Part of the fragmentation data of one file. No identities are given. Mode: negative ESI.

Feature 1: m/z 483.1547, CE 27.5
96.9591 100
98.0238 7
327.0515 15
357.0622 4
447.0944 13

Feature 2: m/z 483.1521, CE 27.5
59.0127 100

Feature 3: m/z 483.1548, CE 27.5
59.0127 5
71.0127 3
78.9579 4
96.9591 100
98.0238 20

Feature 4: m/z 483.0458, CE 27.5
96.9591 100

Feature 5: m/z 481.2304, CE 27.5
57.0333 6
59.0127 100
61.9871 5
71.0127 49
72.9920 22
73.0283 7
75.0076 13
85.0285 28
87.0077 8
89.0235 36
90.0187 5
91.0027 53
95.0127 4
99.0079 5
101.0234 23
109.0287 5
113.0236 24
119.0345 11
119.0495 7
127.0753 4
151.0758 11
161.0448 12
163.0391 8
165.0916 24
179.0560 15
223.1338 4
301.1199 7
319.0818 8

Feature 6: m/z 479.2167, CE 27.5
59.0126 100
61.9872 5
71.0127 58
72.9920 4
73.0283 11
85.0284 12
87.0076 4
89.0234 73
101.0235 35
113.0235 16
119.0340 6
131.0342 25
134.0605 8
149.0450 63
151.0033 4
161.0454 3
178.0503 5
191.0559 11
317.1259 5

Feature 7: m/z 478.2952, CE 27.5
78.9579 100
96.9686 8
152.9952 17
171.0059 22
478.2948 65

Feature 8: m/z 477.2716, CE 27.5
59.0126 100
300.0282 5
315.0531 5
331.0461 5

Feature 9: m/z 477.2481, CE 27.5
59.0126 27
137.0238 5
181.1230 8
183.1386 9
203.1049 4
223.1317 21
235.0956 4
237.1110 7
249.1110 100
250.1139 6
267.1244 23
415.2361 5
459.2245 17
460.2276 4

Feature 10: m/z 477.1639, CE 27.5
59.0127 100
60.0160 9
61.0169 6
71.0127 23
73.0284 3
85.0284 5
89.0234 18
97.0285 4
101.0236 8
107.0493 6
113.0237 5
124.0158 3
125.0237 7
131.0345 4
135.0445 17
149.0452 5
149.0603 7
165.0554 10
287.0210 5
293.0891 4
300.0284 7
301.0351 5
314.0438 4
315.0152 5
315.0518 8
316.0234 4
330.0386 11
331.0461 10

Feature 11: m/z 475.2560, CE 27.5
59.0127 100

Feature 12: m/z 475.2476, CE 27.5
59.0126 100
61.9873 13
71.0129 9
78.9582 10
121.0296 9
149.0609 11
205.1604 12
207.1759 11
257.9073 7
277.2191 10
279.2356 7
296.1819 6
350.7211 7
393.1753 15
431.3155 13

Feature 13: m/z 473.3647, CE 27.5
59.0126 2
221.1909 2
261.1861 2
429.3755 1
473.3653 100

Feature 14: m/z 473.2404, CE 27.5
59.0126 100

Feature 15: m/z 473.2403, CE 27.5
59.0126 100

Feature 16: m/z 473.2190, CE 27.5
59.0126 100

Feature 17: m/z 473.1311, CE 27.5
59.0127 27
71.0127 29
72.9920 8
75.0076 23
85.0284 28
87.0077 19
89.0234 10
95.0128 6
99.0078 14
113.0236 38
117.0184 4
121.0286 9
147.0444 5
149.0238 59
164.0475 47
179.0348 4
179.0704 5
190.0267 4
191.0347 4
205.0502 7
223.0612 33
249.0619 34
267.0728 100
268.0770 6
297.0728 7
353.0676 15
455.1198 5
473.1298 86

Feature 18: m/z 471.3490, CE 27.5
56.9347 1
57.0333 1
59.0126 5
61.9871 1
71.0492 1
83.0495 1
85.0651 1
97.0650 1
103.8626 1
137.0973 1
139.1131 1
203.1448 1
205.1591 1
311.8230 1
395.2954 1
406.3267 1
409.3508 5
410.3561 1
411.3286 5
412.3302 1
427.3629 25
428.3657 4
443.3207 2
471.3517 100

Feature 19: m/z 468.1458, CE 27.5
71.0127 6
85.0397 32
87.0553 7
88.0394 5
128.0346 53
139.9931 29
147.0446 6
152.0825 5
157.0613 48
159.0770 3
179.0458 4
181.0325 58
196.0726 7
268.0943 7
286.1050 100
287.1081 5
468.1447 15

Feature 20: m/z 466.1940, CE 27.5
61.9872 100

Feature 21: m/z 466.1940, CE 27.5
61.9872 100

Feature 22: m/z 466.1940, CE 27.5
61.9872 100

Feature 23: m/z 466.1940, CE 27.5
59.0127 5
61.9872 100

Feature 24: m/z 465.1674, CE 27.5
59.0127 12
61.9870 4
122.0603 5
124.0755 3
148.0397 7
149.0602 53
212.0954 5
213.0667 10
213.1024 3
225.0665 11
228.0897 6
240.0906 14
241.0970 5
243.1142 9
253.0993 3
255.1144 29
256.1168 3
271.1094 15
273.1245 9
315.0994 100
316.1035 8
317.1148 72
318.1182 5
348.0959 3
465.1664 11

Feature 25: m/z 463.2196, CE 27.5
59.0126 100
71.0127 18
85.0284 6
88.9869 4
89.0234 17
97.0649 5
101.0235 10
113.0236 18
119.0343 7
149.0607 4
161.0447 5
165.1280 45
179.0555 6
197.1546 22
209.1179 3
223.1344 4
241.1448 51
242.1485 3
265.1450 23
271.0256 4
295.1557 6
300.0287 4

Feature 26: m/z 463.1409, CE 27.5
59.0127 4
209.0608 4
253.0510 100
254.0582 44
269.0826 8
281.0464 3
282.0540 7
297.0774 73
298.0810 7
463.1415 34

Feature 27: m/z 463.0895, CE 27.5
59.0127 85
71.0127 43
83.0128 9
85.0284 16
89.0234 29
101.0235 29
113.0238 11
119.0344 10
129.0913 15
136.0758 9
139.0030 11
151.0032 42
178.9983 36
217.0506 16
243.0303 10
255.0304 19
257.1299 19
271.0255 43
273.0409 10
299.0204 42
300.0272 20
301.0359 26
301.1210 11
301.2026 52
316.0228 30
317.0308 36
445.2446 9
463.0887 100

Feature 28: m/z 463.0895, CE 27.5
59.0127 85
71.0127 43
83.0128 9
85.0284 16
89.0234 29
101.0235 29
113.0238 11
119.0344 10
129.0913 15
136.0758 9
139.0030 11
151.0032 42
178.9983 36
217.0506 16
243.0303 10
255.0304 19
257.1299 19
271.0255 43
273.0409 10
299.0204 42
300.0272 20
301.0359 26
301.1210 11
301.2026 52
316.0228 30
317.0308 36
445.2446 9
463.0887 100

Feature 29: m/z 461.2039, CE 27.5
59.0126 8
71.0127 3
75.0076 69
81.0335 4
123.0444 29
125.0237 4
167.0345 100
168.0383 5
191.0348 20
209.0456 5
221.1182 5

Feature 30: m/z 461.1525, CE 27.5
71.0126 4
89.0234 21
131.0343 7
149.0450 100

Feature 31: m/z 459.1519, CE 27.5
59.0126 6
71.0127 5
89.0234 5
124.0159 4
133.0652 4
137.0238 4
137.0601 5
150.0316 12
165.0552 100
166.0585 5
459.1517 15

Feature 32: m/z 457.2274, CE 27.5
99.9248 4
115.9199 100
116.9198 6
116.9276 6
172.9540 6
457.2271 7

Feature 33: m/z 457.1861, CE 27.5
59.0127 100
71.0127 12
73.0284 4
85.0285 5
89.0235 5
101.0235 7
113.0236 5
161.0451 4
415.2347 4

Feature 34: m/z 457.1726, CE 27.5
59.0127 85
69.0334 6
71.0127 80
72.9920 5
73.0283 9
81.0335 4
83.0128 5
85.0284 12
87.0077 3
89.0234 81
95.0128 3
97.0285 8
101.0235 17
113.0236 14
119.0341 4
125.0237 26
131.0343 17
143.0343 3
148.0524 100
149.0452 18
149.0562 5
163.0760 46
191.0558 8
233.0666 5
293.0884 13

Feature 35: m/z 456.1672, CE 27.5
61.9872 100
393.1719 5

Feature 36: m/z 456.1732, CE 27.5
61.9872 100
311.0565 4

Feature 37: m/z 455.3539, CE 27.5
455.3544 100

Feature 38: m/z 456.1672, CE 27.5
61.9871 100

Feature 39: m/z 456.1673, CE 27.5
59.0127 6
61.9872 100
149.0602 4
174.0317 4
175.0764 4
203.0712 15
204.0789 6
217.0026 5
245.1188 9
393.1715 12

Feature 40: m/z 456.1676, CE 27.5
61.9872 100
393.1720 3

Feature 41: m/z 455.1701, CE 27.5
59.0127 29
71.0127 5
78.9579 41
89.0234 5
96.9687 3
101.0235 4
152.9953 47
165.1280 21
171.0058 8
183.1387 90
184.1422 5
227.0325 4
227.1289 31
455.1696 100

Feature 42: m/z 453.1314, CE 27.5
58.0286 6
59.0126 17
61.9871 4
71.0127 8
74.0236 12
84.0444 11
89.0235 4
92.0496 6
98.0238 7
101.0235 5
110.0239 4
116.0345 7
128.0346 21
131.0369 19
132.0449 25
144.0449 11
157.0765 13
158.0607 16
175.0873 13
199.0874 4
201.0667 4
217.0980 3
219.0775 13
243.0785 4
261.0885 100
262.0919 8
409.1410 11

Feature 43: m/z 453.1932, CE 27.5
59.0127 4
146.0369 5
147.0447 9
149.0604 14
159.0446 10
161.0606 6
172.0525 3
173.0604 17
174.0686 7
175.0760 12
187.0762 9
189.0550 4
190.0631 3
191.0708 4
201.0922 5
203.1075 12
335.1301 5
393.1717 100
394.1753 13
411.1821 18

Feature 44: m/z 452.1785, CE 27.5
59.0127 6
61.9872 100
165.1281 6
183.1387 16
227.1290 37
389.1823 7

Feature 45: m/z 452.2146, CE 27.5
59.0127 12
61.9872 100

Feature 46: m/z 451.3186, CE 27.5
59.0126 100
83.0491 11
391.2976 44
392.2999 7

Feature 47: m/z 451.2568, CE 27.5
59.0126 100
61.9872 96
71.0127 29
73.0284 5
83.0128 3
85.0284 10
89.0234 23
101.0235 21
113.0235 11
119.0342 9
161.0450 7
179.0558 5
271.1557 3
289.2025 5
391.2344 14
451.2565 9

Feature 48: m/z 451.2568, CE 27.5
59.0126 100
61.9872 96
71.0127 29
73.0284 5
83.0128 3
85.0284 10
89.0234 23
101.0235 21
113.0235 11
119.0342 9
161.0450 7
179.0558 5
271.1557 3
289.2025 5
391.2344 14
451.2565 9

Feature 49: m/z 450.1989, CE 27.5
59.0126 14
61.9872 100

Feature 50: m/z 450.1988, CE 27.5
59.0126 6
61.9872 100

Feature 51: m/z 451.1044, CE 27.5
59.0126 100
61.9872 38
71.0127 24
83.0129 10
85.0284 11
89.0233 13
101.0235 18
113.0236 10
125.0237 21
137.0237 55
165.0188 62
167.0344 27
217.0505 11
227.0714 15
229.0870 36
231.0307 12
231.0663 16
241.0871 9
255.0665 16
257.0822 49
267.0667 13
283.0621 12
285.0775 20
391.2346 71
407.1162 10
423.1085 10
433.0934 18
451.1046 98

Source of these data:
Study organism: Lespedeza thunbergii subsp. Formosa
Instrument: Q Exactive
Dataset: Reference metabolome of Lespedeza thunbergii subsp. Formosa, several tissues, redundant spectra removed
